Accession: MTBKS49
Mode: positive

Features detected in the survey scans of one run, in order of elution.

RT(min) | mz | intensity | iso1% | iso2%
17.44 | 720.431 | 3.9e1 | - | -
17.45 | 337.277 | 7.2e1 | - | -
17.47 | 788.486 | 7.8e1 | - | -
17.48 | 337.273 | 6.5e1 | - | -
17.48 | 757.532 | 5.9e1 | 60 | -
17.48 | 490.358 | 4.7e1 | 41 | -
17.48 | 333.241 | 4.4e1 | - | -
17.48 | 702.453 | 4.1e1 | - | -
17.48 | 651.420 | 3.8e1 | - | -
17.49 | 820.600 | 1.6e2 | 42 | -
17.49 | 529.396 | 1.3e2 | 42 | 20
17.49 | 818.584 | 1.1e2 | - | -
17.49 | 713.462 | 4.6e1 | 67 | -
17.50 | 569.423 | 1.5e2 | - | -
17.50 | 336.266 | 1.2e2 | - | -
17.50 | 838.576 | 6.0e1 | - | -
17.51 | 489.361 | 1.1e2 | - | -
17.51 | 686.453 | 1.1e2 | 50 | -
17.51 | 596.487 | 9.6e1 | - | -
17.51 | 633.407 | 6.2e1 | 44 | -
17.51 | 771.471 | 5.6e1 | - | -
17.51 | 828.523 | 4.4e1 | - | -
17.51 | 726.488 | 1.4e2 | 54 | -
17.51 | 748.451 | 8.2e1 | - | -
17.51 | 768.524 | 4.9e1 | - | -
17.51 | 673.444 | 4.1e1 | - | -
17.52 | 829.515 | 4.1e1 | - | -
17.53 | 102.074 | 5.5e1 | - | -
17.56 | 108.908 | 9.3e1 | - | -
17.56 | 234.964 | 4.6e1 | - | -
17.58 | 182.191 | 1.1e2 | - | -
17.59 | 342.263 | 6.4e1 | - | -
17.59 | 888.540 | 3.7e1 | - | -
17.60 | 144.983 | 1.2e2 | - | -
17.60 | 103.958 | 1.0e2 | - | -
17.60 | 112.089 | 4.5e1 | - | -
17.60 | 105.957 | 4.5e1 | - | -
17.61 | 677.372 | 5.8e1 | - | -
17.62 | 955.630 | 9.1e1 | - | -
17.64 | 606.292 | 8.6e1 | - | -
17.64 | 955.633 | 7.3e1 | - | -
17.64 | 928.570 | 5.6e1 | 57 | -
17.65 | 102.091 | 8.4e1 | - | -
17.65 | 848.510 | 4.5e1 | - | -
17.66 | 608.299 | 7.5e1 | - | -
17.66 | 888.547 | 3.9e1 | 72 | -
17.69 | 956.623 | 3.7e1 | - | -
17.75 | 570.504 | 5.7e1 | - | -
17.78 | 102.074 | 3.7e1 | - | -
17.81 | 875.444 | 1.7e2 | - | -
17.81 | 395.739 | 1.7e2 | - | -
17.81 | 966.546 | 1.5e2 | - | -
17.81 | 595.481 | 1.5e2 | - | -
17.81 | 313.904 | 1.3e2 | - | -
17.81 | 864.520 | 1.2e2 | - | -
17.81 | 993.518 | 1.0e2 | - | -
17.81 | 597.489 | 9.2e1 | - | -
17.82 | 274.902 | 1.8e2 | - | -
17.82 | 549.216 | 1.7e2 | - | -
17.82 | 185.992 | 1.3e2 | - | -
17.83 | 267.895 | 1.6e2 | - | -
17.83 | 135.974 | 1.5e2 | - | -
17.83 | 119.963 | 1.3e2 | - | -
17.83 | 248.865 | 1.3e2 | - | -
17.83 | 273.896 | 1.2e2 | - | -
17.83 | 146.982 | 1.2e2 | - | -
17.83 | 118.964 | 9.9e1 | - | -
17.83 | 275.899 | 8.4e1 | - | -
17.83 | 839.515 | 5.5e1 | - | -
17.84 | 112.970 | 9.1e1 | - | -
17.84 | 105.962 | 8.5e1 | - | -
17.84 | 493.748 | 6.8e1 | - | -
17.84 | 102.509 | 6.8e1 | - | -
17.84 | 223.989 | 1.3e2 | 26 | -
17.84 | 153.963 | 1.0e2 | - | -
17.84 | 155.973 | 9.1e1 | - | -
17.84 | 195.997 | 8.4e1 | - | -
17.84 | 109.970 | 7.9e1 | - | -
17.84 | 285.907 | 5.7e1 | - | -
17.85 | 108.964 | 1.8e2 | - | -
17.85 | 126.971 | 1.0e2 | - | -
17.85 | 496.250 | 9.8e1 | 69 | -
17.85 | 110.979 | 8.8e1 | - | -
17.85 | 238.899 | 5.5e1 | - | -
17.86 | 149.992 | 1.1e2 | - | -
17.86 | 195.994 | 9.6e1 | - | -
17.86 | 110.953 | 6.3e1 | - | -
17.86 | 341.893 | 5.2e1 | - | -
17.87 | 1027.496 | 5.2e1 | - | -
17.88 | 176.956 | 1.4e2 | - | -
17.88 | 281.860 | 6.3e1 | - | -
17.88 | 129.940 | 4.4e1 | - | -
17.89 | 201.978 | 7.8e1 | - | -
17.89 | 296.870 | 5.0e1 | - | -
17.89 | 160.955 | 5.0e1 | - | -
17.89 | 294.867 | 4.6e1 | - | -
17.90 | 300.891 | 7.6e1 | - | -
17.90 | 496.743 | 5.1e1 | - | -
17.91 | 225.892 | 5.6e1 | - | -
17.91 | 272.895 | 5.2e1 | - | -
17.92 | 112.963 | 1.1e2 | - | -
17.92 | 279.863 | 4.7e1 | - | -
17.93 | 158.006 | 5.8e1 | - | -
17.93 | 250.860 | 4.1e1 | - | -
17.94 | 277.867 | 6.5e1 | - | -
17.94 | 230.875 | 5.8e1 | - | -
17.94 | 241.887 | 5.3e1 | - | -
17.94 | 260.887 | 4.2e1 | - | -
17.94 | 291.882 | 3.9e1 | - | -
17.94 | 110.020 | 1.2e2 | - | -
17.94 | 149.937 | 9.1e1 | - | -
17.94 | 270.884 | 5.0e1 | - | -
17.94 | 250.863 | 4.8e1 | - | -
17.94 | 384.836 | 4.1e1 | - | -
17.94 | 185.989 | 4.1e1 | - | -
17.95 | 111.971 | 1.7e2 | - | -
17.95 | 112.959 | 1.3e2 | - | -
17.95 | 122.967 | 5.6e1 | - | -
17.95 | 330.793 | 5.5e1 | - | -
17.95 | 366.795 | 4.6e1 | - | -
17.95 | 242.889 | 3.6e1 | - | -
17.96 | 304.890 | 7.9e1 | - | -
17.97 | 318.796 | 5.6e1 | - | -
17.97 | 306.887 | 4.9e1 | - | -
17.98 | 480.705 | 7.0e1 | - | -
17.98 | 478.706 | 4.2e1 | - | -
17.98 | 245.867 | 3.9e1 | - | -
17.99 | 363.792 | 9.5e1 | - | -
17.99 | 299.881 | 6.2e1 | - | -
17.99 | 260.881 | 5.8e1 | - | -
17.99 | 276.885 | 4.7e1 | - | -
18.00 | 156.976 | 6.7e1 | - | -
18.00 | 365.790 | 4.9e1 | - | -
18.00 | 404.785 | 4.7e1 | - | -
18.00 | 155.970 | 3.9e1 | - | -
18.00 | 139.965 | 1.7e2 | - | -
18.00 | 263.867 | 1.0e2 | - | -
18.00 | 244.873 | 9.0e1 | - | -
18.00 | 408.782 | 9.0e1 | - | -
18.00 | 270.873 | 4.1e1 | - | -
18.01 | 289.890 | 7.7e1 | - | -
18.01 | 172.957 | 3.9e1 | - | -
18.02 | 306.877 | 6.8e1 | - | -
18.02 | 402.763 | 5.9e1 | - | -
18.02 | 131.976 | 5.8e1 | - | -
18.02 | 294.874 | 5.4e1 | - | -
18.02 | 288.889 | 5.0e1 | - | -
18.02 | 477.689 | 4.2e1 | - | -
18.02 | 133.931 | 3.7e1 | - | -
18.03 | 136.463 | 3.7e1 | - | -
18.04 | 263.870 | 9.1e1 | - | -
18.04 | 480.700 | 6.2e1 | - | -
18.04 | 183.978 | 4.3e1 | - | -
18.05 | 406.777 | 5.6e1 | - | -
18.05 | 478.693 | 5.3e1 | - | -
18.05 | 477.699 | 4.9e1 | - | -
18.05 | 444.767 | 4.8e1 | - | -
18.05 | 474.691 | 4.1e1 | - | -
18.05 | 256.857 | 1.5e2 | - | -
18.05 | 159.970 | 1.3e2 | - | -
18.05 | 298.867 | 9.6e1 | - | -
18.06 | 304.871 | 1.3e2 | - | -
18.06 | 399.751 | 5.8e1 | - | -
18.06 | 503.688 | 4.6e1 | - | -
18.06 | 445.767 | 4.4e1 | - | -
18.06 | 487.743 | 4.2e1 | - | -
18.06 | 437.759 | 4.2e1 | - | -
18.06 | 155.001 | 4.0e1 | - | -
18.06 | 264.874 | 3.9e1 | - | -
18.06 | 515.687 | 3.7e1 | - | -
18.07 | 442.759 | 4.9e1 | - | -
18.07 | 377.843 | 4.2e1 | - | -
18.07 | 275.874 | 4.0e1 | - | -
18.07 | 622.610 | 4.0e1 | - | -
18.07 | 739.537 | 4.0e1 | - | -
18.08 | 253.856 | 1.1e2 | - | -
18.08 | 402.756 | 7.9e1 | - | -
18.08 | 400.753 | 5.8e1 | - | -
18.08 | 247.863 | 5.2e1 | - | -
18.08 | 490.725 | 4.3e1 | - | -
18.09 | 257.856 | 1.5e2 | - | -
18.09 | 261.862 | 1.0e2 | - | -
18.09 | 138.981 | 9.0e1 | - | -
18.09 | 401.753 | 7.3e1 | - | -
18.09 | 405.757 | 6.4e1 | - | -
18.09 | 297.881 | 5.7e1 | - | -
18.09 | 301.861 | 5.6e1 | - | -
18.09 | 547.657 | 4.4e1 | - | -
18.09 | 440.763 | 4.1e1 | - | -
18.10 | 439.762 | 5.5e1 | - | -
18.10 | 519.680 | 4.0e1 | - | -
18.11 | 288.895 | 4.1e1 | - | -
18.11 | 520.684 | 3.7e1 | - | -
18.11 | 303.869 | 6.1e1 | - | -
18.11 | 294.880 | 5.6e1 | - | -
18.11 | 441.767 | 4.9e1 | - | -
18.12 | 147.938 | 7.0e1 | - | -
18.12 | 289.886 | 5.6e1 | - | -
18.12 | 442.769 | 5.6e1 | - | -
18.12 | 406.768 | 4.9e1 | - | -
18.12 | 550.658 | 4.2e1 | - | -
18.13 | 300.875 | 1.1e2 | - | -
18.13 | 404.763 | 6.5e1 | - | -
18.13 | 248.867 | 5.4e1 | - | -
18.13 | 285.890 | 4.3e1 | - | -
18.14 | 255.855 | 7.7e1 | - | -
18.14 | 446.774 | 4.1e1 | - | -
18.15 | 403.756 | 7.2e1 | - | -
18.15 | 341.815 | 5.5e1 | - | -
18.15 | 489.745 | 4.6e1 | - | -
18.16 | 379.845 | 6.0e1 | - | -
18.16 | 377.841 | 5.0e1 | - | -
18.16 | 298.871 | 8.9e1 | - | -
18.16 | 605.635 | 3.7e1 | - | -
18.17 | 378.840 | 6.5e1 | - | -
18.17 | 441.773 | 4.4e1 | - | -
18.19 | 385.842 | 7.9e1 | - | -
18.19 | 606.634 | 4.7e1 | - | -
18.20 | 300.872 | 1.0e2 | - | -
18.20 | 491.739 | 6.4e1 | - | -
18.20 | 145.932 | 5.5e1 | - | -
18.20 | 341.820 | 5.4e1 | - | -
18.20 | 301.860 | 5.3e1 | - | -
18.20 | 443.768 | 4.4e1 | - | -
18.20 | 400.749 | 4.2e1 | - | -
18.20 | 281.858 | 3.9e1 | - | -
18.21 | 339.819 | 5.1e1 | - | -
18.22 | 263.867 | 6.3e1 | - | -
18.22 | 602.642 | 4.2e1 | - | -
18.23 | 253.858 | 8.2e1 | - | -
18.23 | 341.814 | 5.3e1 | - | -
18.23 | 443.763 | 4.3e1 | - | -
18.23 | 409.762 | 3.8e1 | - | -
18.25 | 298.865 | 6.8e1 | - | -
18.25 | 261.856 | 6.1e1 | - | -
18.25 | 480.697 | 3.8e1 | - | -
18.26 | 403.755 | 6.4e1 | - | -
18.26 | 407.759 | 3.9e1 | - | -
18.26 | 345.813 | 3.8e1 | - | -
18.26 | 297.082 | 3.7e1 | - | -
18.27 | 382.843 | 1.2e2 | - | -
18.27 | 388.848 | 5.5e1 | - | -
18.27 | 289.888 | 5.0e1 | - | -
18.27 | 444.763 | 4.1e1 | - | -
18.27 | 380.842 | 1.2e2 | - | -
18.27 | 149.935 | 5.9e1 | - | -
18.27 | 490.745 | 4.0e1 | - | -
18.29 | 297.875 | 4.6e1 | - | -
18.29 | 492.750 | 3.8e1 | - | -
18.30 | 302.865 | 6.7e1 | - | -
18.30 | 342.817 | 5.0e1 | - | -
18.30 | 297.086 | 3.8e1 | - | -
18.31 | 545.652 | 3.9e1 | - | -
18.32 | 381.842 | 7.9e1 | - | -
18.32 | 445.771 | 4.2e1 | - | -
18.34 | 384.842 | 1.2e2 | - | -
18.34 | 379.842 | 6.4e1 | - | -
18.34 | 488.761 | 4.4e1 | - | -
18.35 | 256.859 | 9.1e1 | - | -
18.35 | 443.764 | 4.2e1 | - | -
18.35 | 486.735 | 4.0e1 | - | -
18.35 | 493.746 | 3.9e1 | - | -
18.36 | 487.745 | 6.4e1 | - | -
18.36 | 343.813 | 4.3e1 | - | -
18.37 | 388.843 | 5.7e1 | - | -
18.37 | 294.881 | 4.2e1 | - | -
18.38 | 383.842 | 1.2e2 | - | -
18.38 | 399.752 | 3.9e1 | - | -
18.38 | 301.862 | 3.8e1 | - | -
18.38 | 376.843 | 3.6e1 | - | -
18.38 | 386.843 | 1.0e2 | - | -
18.38 | 404.756 | 4.7e1 | - | -
18.38 | 387.840 | 3.8e1 | - | -
18.38 | 248.865 | 3.8e1 | - | -
18.39 | 402.753 | 4.3e1 | - | -
18.40 | 385.846 | 9.8e1 | - | -
18.40 | 488.754 | 4.5e1 | - | -
18.40 | 347.904 | 4.2e1 | - | -
18.41 | 401.754 | 5.1e1 | - | -
18.41 | 405.754 | 4.8e1 | - | -
18.43 | 386.847 | 9.0e1 | - | -
18.43 | 488.746 | 4.7e1 | - | -
18.44 | 380.842 | 1.1e2 | - | -
18.44 | 342.814 | 4.6e1 | - | -
18.44 | 344.814 | 3.9e1 | - | -
18.44 | 405.748 | 5.1e1 | - | -
18.44 | 377.842 | 4.7e1 | - | -
18.45 | 345.810 | 4.0e1 | - | -
18.46 | 256.854 | 5.8e1 | - | -
18.46 | 138.977 | 5.0e1 | - | -
18.48 | 378.844 | 5.5e1 | - | -
18.48 | 118.945 | 4.4e1 | - | -
18.48 | 486.753 | 3.8e1 | - | -
18.51 | 281.051 | 3.6e1 | - | -
18.52 | 382.841 | 9.9e1 | - | -
18.52 | 116.953 | 4.8e1 | - | -
18.53 | 385.839 | 7.8e1 | - | -
18.53 | 381.844 | 6.8e1 | - | -
18.53 | 116.956 | 4.1e1 | - | -
18.54 | 489.750 | 6.3e1 | - | -
18.54 | 377.840 | 5.3e1 | - | -
18.54 | 161.972 | 3.9e1 | - | -
18.55 | 297.082 | 5.2e1 | - | -
18.55 | 281.055 | 3.9e1 | - | -
18.55 | 347.817 | 3.8e1 | - | -
18.55 | 381.838 | 6.6e1 | - | -
18.55 | 491.747 | 5.9e1 | - | -
18.55 | 485.750 | 5.2e1 | - | -
18.55 | 131.934 | 3.9e1 | - | -
18.57 | 382.845 | 9.8e1 | - | -
18.57 | 388.844 | 4.8e1 | - | -
18.59 | 342.818 | 5.8e1 | - | -
18.59 | 302.867 | 3.7e1 | - | -
18.60 | 147.943 | 7.9e1 | - | -
18.60 | 378.845 | 5.3e1 | - | -
18.61 | 259.857 | 6.6e1 | - | -
18.61 | 486.746 | 4.0e1 | - | -
18.62 | 339.817 | 6.2e1 | - | -
18.63 | 186.982 | 1.2e2 | - | -
18.63 | 297.085 | 6.6e1 | - | -
18.64 | 386.846 | 7.8e1 | - | -
18.64 | 490.751 | 4.9e1 | - | -
18.66 | 300.863 | 4.9e1 | - | -
18.67 | 258.879 | 5.7e1 | - | -
18.71 | 485.744 | 4.5e1 | - | -
18.71 | 185.990 | 3.9e1 | - | -
18.71 | 259.861 | 5.1e1 | - | -
18.71 | 337.819 | 3.8e1 | - | -
18.72 | 345.813 | 4.1e1 | - | -
18.73 | 281.053 | 5.1e1 | - | -
18.74 | 382.845 | 9.2e1 | - | -
18.74 | 297.082 | 6.1e1 | - | -
18.74 | 116.954 | 4.4e1 | - | -
18.75 | 380.843 | 8.1e1 | - | -
18.75 | 161.971 | 4.5e1 | - | -
18.76 | 384.846 | 9.4e1 | - | -
18.77 | 246.865 | 5.2e1 | - | -
18.77 | 383.843 | 6.9e1 | - | -
18.77 | 341.812 | 5.3e1 | - | -
18.78 | 159.968 | 7.2e1 | - | -
18.78 | 487.753 | 5.6e1 | - | -
18.78 | 491.739 | 4.2e1 | - | -
18.82 | 384.843 | 6.7e1 | - | -
18.82 | 339.815 | 4.5e1 | - | -
18.82 | 340.813 | 4.1e1 | - | -
18.83 | 146.961 | 3.7e1 | - | -
18.84 | 381.844 | 5.7e1 | - | -
18.84 | 343.811 | 5.0e1 | - | -
18.84 | 490.745 | 4.3e1 | - | -
18.84 | 488.751 | 4.3e1 | - | -
18.85 | 489.741 | 4.5e1 | - | -
18.86 | 341.818 | 6.1e1 | - | -
18.88 | 345.817 | 4.5e1 | - | -
18.88 | 118.946 | 4.2e1 | - | -
18.88 | 259.859 | 3.8e1 | - | -
18.90 | 297.086 | 7.1e1 | - | -
18.90 | 493.748 | 4.8e1 | - | -
18.91 | 386.844 | 6.4e1 | - | -
18.91 | 344.815 | 3.9e1 | - | -
18.93 | 182.969 | 1.4e2 | - | -
18.93 | 117.980 | 4.2e1 | - | -
18.95 | 386.840 | 5.5e1 | - | -
18.95 | 343.813 | 4.8e1 | - | -
18.97 | 382.842 | 7.0e1 | - | -
18.97 | 385.841 | 5.7e1 | - | -
18.98 | 489.754 | 4.3e1 | - | -
18.98 | 161.972 | 4.1e1 | - | -
18.98 | 146.066 | 3.6e1 | - | -
19.00 | 118.948 | 4.0e1 | - | -
19.01 | 345.814 | 4.6e1 | - | -
19.02 | 341.815 | 5.3e1 | - | -
19.02 | 388.847 | 4.0e1 | - | -
19.03 | 489.744 | 4.2e1 | - | -
19.04 | 281.056 | 5.0e1 | - | -
19.06 | 223.067 | 4.1e1 | - | -
19.07 | 147.947 | 8.4e1 | - | -
19.07 | 139.964 | 5.9e1 | - | -
19.08 | 385.842 | 4.5e1 | - | -
19.08 | 144.965 | 4.5e1 | - | -
19.08 | 149.938 | 4.4e1 | - | -
19.08 | 344.811 | 4.1e1 | - | -
19.10 | 342.819 | 5.1e1 | - | -
19.13 | 182.970 | 1.4e2 | - | -
19.13 | 339.813 | 5.1e1 | - | -
19.13 | 161.973 | 4.1e1 | - | -
19.14 | 149.941 | 4.5e1 | - | -
19.14 | 343.821 | 4.4e1 | - | -
19.15 | 380.839 | 4.8e1 | - | -
19.15 | 140.956 | 4.4e1 | - | -
19.16 | 281.055 | 6.4e1 | - | -
19.19 | 384.842 | 5.6e1 | - | -
19.20 | 297.087 | 7.5e1 | - | -
19.20 | 159.971 | 4.7e1 | - | -
19.20 | 223.066 | 4.1e1 | - | -
19.21 | 343.811 | 4.4e1 | - | -
19.22 | 407.767 | 3.9e1 | - | -
19.23 | 142.964 | 5.9e1 | - | -
19.23 | 117.961 | 4.6e1 | - | -
19.23 | 149.939 | 4.2e1 | - | -
19.25 | 383.845 | 5.4e1 | - | -
19.25 | 118.946 | 3.7e1 | - | -
19.28 | 186.958 | 1.2e2 | - | -
19.29 | 154.970 | 6.9e1 | - | -
19.29 | 379.843 | 3.8e1 | - | -
19.31 | 186.981 | 1.3e2 | - | -
19.31 | 383.839 | 5.6e1 | - | -
19.31 | 384.839 | 5.3e1 | - | -
19.31 | 385.842 | 4.3e1 | - | -
19.36 | 345.809 | 3.7e1 | - | -
19.38 | 142.992 | 8.3e1 | - | -
19.39 | 384.849 | 5.4e1 | - | -
19.40 | 386.845 | 5.2e1 | - | -
19.44 | 142.965 | 4.7e1 | - | -
